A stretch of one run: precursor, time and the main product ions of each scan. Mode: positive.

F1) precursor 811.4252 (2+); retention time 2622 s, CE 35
# m/z	relative abundance %
736.969	100
680.393	42
788.527	16
1165.518	15
666.240	11
723.059	10
1066.443	6
793.696	6
1164.481	6
1222.491	5
802.188	4
666.963	3
995.438	3
1223.481	3
1166.523	3
1065.420	3
728.503	3
794.431	2
994.549	2
722.458	2
681.390	2
671.462	2

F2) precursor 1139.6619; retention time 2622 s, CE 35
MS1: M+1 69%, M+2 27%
# m/z	relative abundance %
1081.542	100
1121.567	39
1010.471	4
1082.542	4
1111.507	3
1053.550	3
1122.437	2
914.440	1

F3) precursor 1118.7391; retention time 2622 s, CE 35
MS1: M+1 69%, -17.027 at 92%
# m/z	relative abundance %
801.531	100
956.721	71
1081.726	49
695.578	28

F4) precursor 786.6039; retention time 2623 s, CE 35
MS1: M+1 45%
# m/z	relative abundance %
502.360	100
503.455	30
601.444	27
553.540	24
658.225	21
645.431	19
479.382	18
478.538	17
688.621	11
769.252	8
768.643	7
520.593	5
349.332	5
333.392	5
741.593	4
624.311	4
558.358	4
529.830	4
505.992	4
577.803	4
670.489	4
728.833	3

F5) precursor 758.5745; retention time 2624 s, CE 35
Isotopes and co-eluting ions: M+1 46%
# m/z	relative abundance %
496.374	100
502.466	85
478.495	62
684.366	14

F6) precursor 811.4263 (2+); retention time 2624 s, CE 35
# m/z	relative abundance %
736.783	100
680.221	43
737.484	36
788.533	27
1165.553	20
680.974	16
722.752	13
666.224	12
793.746	9
1222.541	9
1164.470	9
1166.509	6
1066.540	6
723.471	4
727.864	4
667.027	4
802.054	4
1065.499	4
728.499	4
995.360	4
1221.580	4
789.541	3

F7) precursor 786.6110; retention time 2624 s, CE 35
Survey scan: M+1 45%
# m/z	relative abundance %
502.390	100
478.461	57
601.576	50
553.469	42
479.344	25
503.339	23
658.503	19
768.508	19
657.634	15
505.657	11
575.389	9
645.633	9
576.559	9
564.953	8
624.344	7
442.057	6
714.352	6
633.206	6
497.175	5
389.481	5
754.399	5
542.466	5

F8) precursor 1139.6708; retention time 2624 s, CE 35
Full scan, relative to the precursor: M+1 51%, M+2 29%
# m/z	relative abundance %
1081.535	100
1121.597	41
1010.528	5
1053.550	3
1111.643	3
1082.647	3
914.496	2
1122.661	1
879.395	1

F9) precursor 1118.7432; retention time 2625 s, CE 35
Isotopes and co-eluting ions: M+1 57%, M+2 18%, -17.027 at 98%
# m/z	relative abundance %
708.258	100
1042.420	55
1059.761	55
872.170	35
876.576	34
863.622	31
502.103	28
830.504	27
911.396	26
882.710	26
720.557	19
1021.469	18
1037.487	14
759.167	11
1100.301	8

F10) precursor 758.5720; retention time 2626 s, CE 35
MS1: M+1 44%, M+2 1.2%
# m/z	relative abundance %
502.387	100
496.280	96
646.014	77
478.376	68
443.330	65
629.330	28
419.394	26
740.335	24
633.218	18
501.413	15
573.720	6

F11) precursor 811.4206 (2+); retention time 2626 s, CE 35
# m/z	relative abundance %
736.786	100
680.370	62
737.478	33
788.475	21
666.434	19
1165.545	18
723.062	16
1164.559	10
1066.444	9
793.771	8
1222.505	8
1166.606	5
727.854	4
681.371	4
1065.467	4
728.615	4
1221.587	4
995.601	4
994.484	3
1067.619	2
538.227	2
780.320	2

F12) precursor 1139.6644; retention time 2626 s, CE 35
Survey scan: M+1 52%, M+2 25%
# m/z	relative abundance %
1081.484	100
1121.563	38
1082.558	4
1010.497	4
1053.586	3
1111.572	2
1122.576	2
914.497	1

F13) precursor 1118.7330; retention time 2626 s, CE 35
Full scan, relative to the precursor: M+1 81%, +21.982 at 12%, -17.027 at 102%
# m/z	relative abundance %
1026.728	100
449.023	98
869.624	86
759.004	83
610.185	22

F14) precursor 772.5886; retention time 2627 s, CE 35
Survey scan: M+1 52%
# m/z	relative abundance %
631.498	100
754.214	15
741.238	11
478.454	10
548.116	5
553.438	5
502.290	5
510.156	4
751.396	4
587.660	4
480.663	4
432.926	3
411.263	3
283.270	3
742.141	3
643.603	3
755.449	3
730.632	2
493.478	2
300.330	2
759.241	2
350.297	2

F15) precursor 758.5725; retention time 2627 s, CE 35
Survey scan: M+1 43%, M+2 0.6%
# m/z	relative abundance %
478.376	100
502.365	69
496.465	68
575.574	16
659.366	5
576.372	5
613.860	5
381.362	4

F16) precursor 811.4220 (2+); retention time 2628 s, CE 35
# m/z	relative abundance %
736.773	100
680.242	52
737.572	36
788.516	26
666.406	19
1165.581	18
681.017	16
793.698	11
722.801	11
1164.509	10
1222.586	9
1066.415	8
1166.576	7
1065.472	5
1221.636	5
728.379	5
1223.568	4
802.134	4
723.463	3
995.454	3
671.522	3
456.192	3

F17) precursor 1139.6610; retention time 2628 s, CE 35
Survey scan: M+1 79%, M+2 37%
# m/z	relative abundance %
1081.564	100
1121.572	40
1010.558	5
1082.607	4
1053.529	3
1111.581	3
1122.675	2
914.481	1

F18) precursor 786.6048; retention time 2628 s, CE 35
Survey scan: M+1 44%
# m/z	relative abundance %
478.304	100
502.467	87
553.818	75
503.249	57
601.486	47
658.375	46
657.715	39
506.357	38
645.604	33
603.555	28
768.681	26
524.344	26
496.010	17
769.608	13
319.375	12
476.389	10
743.554	9
763.415	8
695.180	8
758.454	8
499.423	7
727.078	7

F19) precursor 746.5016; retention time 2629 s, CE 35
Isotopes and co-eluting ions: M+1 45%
# m/z	relative abundance %
605.403	100
728.426	20
685.365	6
293.332	4
587.491	4
313.346	3
710.567	2
590.411	2
367.252	2
429.437	1
505.296	1

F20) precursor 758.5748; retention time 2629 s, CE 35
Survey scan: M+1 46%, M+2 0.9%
# m/z	relative abundance %
502.553	100
496.486	69
478.321	39
520.645	21
573.691	16
575.267	12
504.666	6

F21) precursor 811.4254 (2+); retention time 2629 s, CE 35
# m/z	relative abundance %
736.945	100
680.205	40
680.955	18
788.369	16
1165.571	14
722.801	11
666.129	10
793.652	9
1164.490	8
789.074	6
737.975	5
1166.580	5
728.062	5
1222.596	5
723.499	5
1066.430	4
1221.505	4
802.020	4
1065.490	3
995.540	3
1067.355	3
667.037	3

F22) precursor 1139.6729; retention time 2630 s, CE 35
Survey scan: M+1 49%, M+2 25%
# m/z	relative abundance %
1081.528	100
1121.580	39
1010.510	4
1082.526	4
1111.635	3
1053.506	2
1122.557	1
914.662	1

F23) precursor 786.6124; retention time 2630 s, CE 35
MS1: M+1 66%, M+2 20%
# m/z	relative abundance %
502.265	100
658.122	47
503.471	43
601.482	31
506.470	29
771.759	25
578.074	24
524.350	23
645.543	22
654.393	22
478.511	20
768.463	19
553.700	18
490.442	17
443.417	11
520.351	11
655.669	10
741.395	10
502.869	9
479.487	9
603.579	9
622.696	8

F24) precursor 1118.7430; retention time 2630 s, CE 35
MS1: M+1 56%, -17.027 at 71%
# m/z	relative abundance %
1004.583	100
610.321	78
647.176	41
956.207	41
957.366	33
1060.339	33
478.690	23
706.969	23
497.275	21
1100.024	19
684.412	17
1075.926	14

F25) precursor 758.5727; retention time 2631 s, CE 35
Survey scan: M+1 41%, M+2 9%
# m/z	relative abundance %
502.410	100
496.511	62
478.469	60
575.241	29
657.444	21
476.369	10
520.493	5
646.375	4
573.575	4

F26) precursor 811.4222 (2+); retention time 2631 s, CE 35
# m/z	relative abundance %
736.957	100
680.357	40
1165.417	14
722.959	12
788.374	12
666.455	10
793.604	8
1066.480	6
1164.478	6
1222.523	5
789.097	5
802.164	4
665.761	4
728.488	3
1166.532	3
727.838	3
1065.548	3
995.497	3
681.398	3
667.475	2
1223.620	2
421.455	2

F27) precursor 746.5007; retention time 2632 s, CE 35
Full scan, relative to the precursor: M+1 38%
# m/z	relative abundance %
605.377	100
728.426	22
293.253	7
685.352	6
604.671	5
587.378	3
282.299	2
313.260	2
505.357	2
429.268	2
710.480	1
590.473	1

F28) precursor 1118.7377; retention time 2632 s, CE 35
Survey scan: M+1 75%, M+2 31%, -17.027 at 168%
# m/z	relative abundance %
887.455	100
502.518	61
975.458	58
574.400	25

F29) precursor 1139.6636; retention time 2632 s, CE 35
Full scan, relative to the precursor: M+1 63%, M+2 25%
# m/z	relative abundance %
1081.539	100
1121.594	37
1010.521	4
1111.574	3
1082.557	3
1053.504	2
914.572	1
1122.559	1

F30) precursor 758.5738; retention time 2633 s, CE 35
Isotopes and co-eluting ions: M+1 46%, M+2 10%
# m/z	relative abundance %
496.431	100
502.257	59
478.310	55
741.781	15
443.349	7

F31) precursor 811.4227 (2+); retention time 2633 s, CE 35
# m/z	relative abundance %
736.923	100
680.195	34
788.386	18
1165.515	16
680.935	15
666.417	13
722.800	12
1164.500	8
728.067	7
794.003	7
789.065	7
1222.538	6
1166.490	5
723.530	5
1066.473	5
1221.615	5
737.879	4
793.270	4
1065.385	4
995.558	3
802.161	3
308.289	2

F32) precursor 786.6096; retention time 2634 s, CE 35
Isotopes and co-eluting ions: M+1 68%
# m/z	relative abundance %
502.374	100
503.295	47
601.561	40
478.410	26
658.264	23
743.394	20
506.354	17
520.263	15
645.639	14
524.553	14
479.401	12
467.480	11
706.027	9
530.115	8
443.127	8
600.653	7
688.869	6
730.752	6
750.095	6
575.395	6
644.304	5
485.367	5

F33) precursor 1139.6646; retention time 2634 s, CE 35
# m/z	relative abundance %
1081.558	100
1121.619	37
1010.533	4
1082.689	4
1053.622	3
1111.698	3
1122.698	2
879.449	2
914.600	1
1077.659	1

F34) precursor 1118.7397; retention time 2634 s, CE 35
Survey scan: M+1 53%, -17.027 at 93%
# m/z	relative abundance %
662.377	100
1065.038	74
633.225	51
765.750	49
807.253	44
486.404	43
575.497	38
642.321	32
666.469	29
627.142	28

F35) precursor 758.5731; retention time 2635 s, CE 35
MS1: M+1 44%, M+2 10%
# m/z	relative abundance %
496.341	100
502.221	85
478.306	21
522.304	14
603.809	10
503.286	7
365.419	7
738.619	4

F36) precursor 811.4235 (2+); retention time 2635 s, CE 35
# m/z	relative abundance %
736.809	100
680.232	53
737.521	21
788.513	19
1165.488	18
680.990	18
666.585	16
723.000	15
794.003	10
1164.486	9
1066.510	8
1222.515	6
727.713	5
1065.444	5
1166.491	5
793.163	4
665.828	4
728.478	3
1223.656	3
1221.643	2
1067.531	2
308.238	2

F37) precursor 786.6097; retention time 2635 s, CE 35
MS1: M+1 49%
# m/z	relative abundance %
502.317	100
503.439	49
601.559	39
478.313	36
554.524	23
645.579	22
658.568	16
524.374	14
657.765	14
769.029	12
768.157	10
489.498	10
479.392	8
514.100	8
693.696	7
520.458	6
668.520	6
592.616	5
553.528	5
358.295	5
501.241	4
544.128	4

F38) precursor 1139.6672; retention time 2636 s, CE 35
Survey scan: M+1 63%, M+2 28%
# m/z	relative abundance %
1081.521	100
1121.602	39
1010.615	4
1053.637	3
1111.532	3
1082.603	3
914.477	2
879.524	1

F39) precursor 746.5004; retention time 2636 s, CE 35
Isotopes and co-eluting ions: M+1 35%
# m/z	relative abundance %
605.370	100
728.417	25
685.415	5
293.240	4
587.480	3
313.274	2
447.032	1
604.014	1
710.524	1
505.354	1
367.303	1
429.329	1

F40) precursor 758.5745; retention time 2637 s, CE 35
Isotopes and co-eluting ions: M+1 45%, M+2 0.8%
# m/z	relative abundance %
502.391	100
496.473	90
603.468	19
578.830	18
573.262	18
478.674	14
575.513	6
497.499	4

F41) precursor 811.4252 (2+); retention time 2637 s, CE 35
# m/z	relative abundance %
737.027	100
680.192	40
788.527	25
681.016	17
1165.490	15
736.348	11
666.381	10
722.796	9
1164.597	9
1222.581	7
728.041	6
1066.384	6
794.072	6
1166.406	6
793.326	4
1221.743	4
801.951	4
723.635	4
1065.370	4
994.420	3
995.548	3
1067.391	2

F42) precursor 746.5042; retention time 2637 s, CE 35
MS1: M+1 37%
# m/z	relative abundance %
605.516	100
728.514	25
604.853	8
685.269	7
293.297	6
587.330	3
313.365	3
282.330	3
727.902	2
505.531	2
447.246	2
710.528	2
628.471	1
429.282	1
367.224	1

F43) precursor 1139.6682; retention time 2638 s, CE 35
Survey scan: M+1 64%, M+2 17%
# m/z	relative abundance %
1081.550	100
1121.574	35
1010.492	4
1082.577	3
1053.506	2
1111.560	2
1122.637	1
914.539	1

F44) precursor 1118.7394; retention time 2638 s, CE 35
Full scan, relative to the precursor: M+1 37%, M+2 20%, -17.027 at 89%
# m/z	relative abundance %
808.143	100
753.761	98
892.685	49
1100.078	44
810.433	32
1101.162	31
853.940	25
956.362	14
956.974	13

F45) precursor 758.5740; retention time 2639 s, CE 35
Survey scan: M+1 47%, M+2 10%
# m/z	relative abundance %
496.432	100
575.255	38
502.419	19
616.930	18
478.264	12
579.724	7
313.176	6
419.197	4
596.447	3
736.861	3

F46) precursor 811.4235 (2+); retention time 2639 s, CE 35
# m/z	relative abundance %
736.783	100
680.339	64
737.569	31
1165.511	19
788.343	16
666.211	15
722.896	12
793.724	11
789.027	10
1066.453	8
1222.544	7
1164.479	7
1065.378	5
727.884	5
1166.544	5
995.390	5
681.423	5
1223.678	4
666.851	4
1221.582	4
994.475	3
728.709	3

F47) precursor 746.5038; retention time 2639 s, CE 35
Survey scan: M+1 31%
# m/z	relative abundance %
605.365	100
728.458	16
293.318	6
685.287	6
282.318	4
587.275	3
505.398	3
313.298	2
710.530	2
429.338	1
447.079	1

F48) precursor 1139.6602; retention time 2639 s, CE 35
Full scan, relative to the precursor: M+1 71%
# m/z	relative abundance %
1081.551	100
1121.657	38
1010.681	4
1082.646	4
1053.623	3
1111.592	3
879.476	1
914.451	1
1122.686	1

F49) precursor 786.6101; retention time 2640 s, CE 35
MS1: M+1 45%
# m/z	relative abundance %
502.345	100
601.531	52
503.387	46
478.408	42
645.672	31
506.456	31
494.310	18
576.510	15
479.548	13
672.102	12
714.389	11
742.919	11
518.139	11
476.390	11
635.614	10
388.277	10
768.379	9
496.573	9
628.112	8
657.803	8
603.378	7
688.222	7

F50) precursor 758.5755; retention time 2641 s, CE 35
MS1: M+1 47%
# m/z	relative abundance %
502.277	100
478.435	52
520.215	36
496.071	27
739.581	11
575.256	9
419.471	9
304.227	7
422.262	7

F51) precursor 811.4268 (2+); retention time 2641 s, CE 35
# m/z	relative abundance %
736.769	100
680.639	46
737.460	33
788.507	22
680.027	21
1165.483	17
722.864	15
666.274	13
793.644	11
1164.479	11
1222.549	7
728.182	7
1066.510	7
1166.497	6
1065.412	6
802.191	5
1221.747	4
723.593	4
667.032	4
995.335	4
1223.489	3
308.167	3

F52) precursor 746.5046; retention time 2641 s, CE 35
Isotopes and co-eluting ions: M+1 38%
# m/z	relative abundance %
605.385	100
728.396	21
685.228	6
587.459	3
313.328	3
505.409	2
710.414	1
429.395	1
367.363	1

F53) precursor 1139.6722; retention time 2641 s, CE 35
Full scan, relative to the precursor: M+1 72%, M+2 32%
# m/z	relative abundance %
1081.560	100
1121.520	38
1010.488	4
1082.704	4
1111.667	3
1053.567	2
1122.534	2
914.571	2

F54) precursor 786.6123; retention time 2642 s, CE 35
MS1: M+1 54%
# m/z	relative abundance %
502.444	100
601.343	51
657.842	48
503.444	47
478.426	36
645.529	22
524.387	18
768.398	16
754.359	15
506.441	14
504.532	13
688.706	12
548.789	11
740.152	10
575.648	10
554.508	10
559.082	10
490.723	10
752.443	9
479.312	7
603.757	7
646.366	7

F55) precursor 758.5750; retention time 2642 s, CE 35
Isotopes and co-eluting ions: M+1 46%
# m/z	relative abundance %
502.245	100
496.274	56
478.370	26
556.118	15
629.827	11
229.260	10
520.133	9
575.718	8
502.850	6
617.344	6
498.449	5
293.191	3

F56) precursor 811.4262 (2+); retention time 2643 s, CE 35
# m/z	relative abundance %
736.952	100
680.191	39
788.529	17
680.952	14
1165.540	12
666.292	11
722.884	10
793.642	9
728.108	6
1222.502	6
1066.521	6
1166.506	5
1164.557	4
1065.344	3
1221.533	3
801.832	2
995.483	2
667.071	2
308.286	2
794.490	2
994.340	2
1223.492	2

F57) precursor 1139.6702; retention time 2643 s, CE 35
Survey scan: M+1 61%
# m/z	relative abundance %
1081.535	100
1121.547	35
1010.483	4
1082.583	4
1111.556	3
1053.547	3
914.516	1
1122.729	1

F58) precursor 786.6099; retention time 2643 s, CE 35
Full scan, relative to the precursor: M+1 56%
# m/z	relative abundance %
502.315	100
553.943	62
601.579	58
503.441	40
658.497	40
645.503	39
478.260	37
768.445	33
657.670	32
521.541	19
506.477	18
740.642	16
750.169	16
734.146	16
479.433	15
704.632	13
574.470	13
589.655	12
636.868	11
444.161	11
505.235	11
709.609	10

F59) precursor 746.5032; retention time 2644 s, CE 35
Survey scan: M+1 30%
# m/z	relative abundance %
605.500	100
728.375	28
604.883	9
685.391	8
293.332	5
587.605	2
710.434	1
447.270	1
429.318	1
586.900	1
505.450	1

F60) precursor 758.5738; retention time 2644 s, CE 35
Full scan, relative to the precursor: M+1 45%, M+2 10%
# m/z	relative abundance %
478.448	100
502.418	97
496.413	59
595.961	32
575.572	12
573.781	8
577.327	7
347.333	5

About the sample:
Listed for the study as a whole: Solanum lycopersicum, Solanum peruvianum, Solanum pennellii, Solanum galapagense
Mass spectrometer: LTQ-FT (Thermo Fisher Scientific)
Sample: organism: Solanum lycopersicum; cultivar: Furikoma; tissue: fruit
Study: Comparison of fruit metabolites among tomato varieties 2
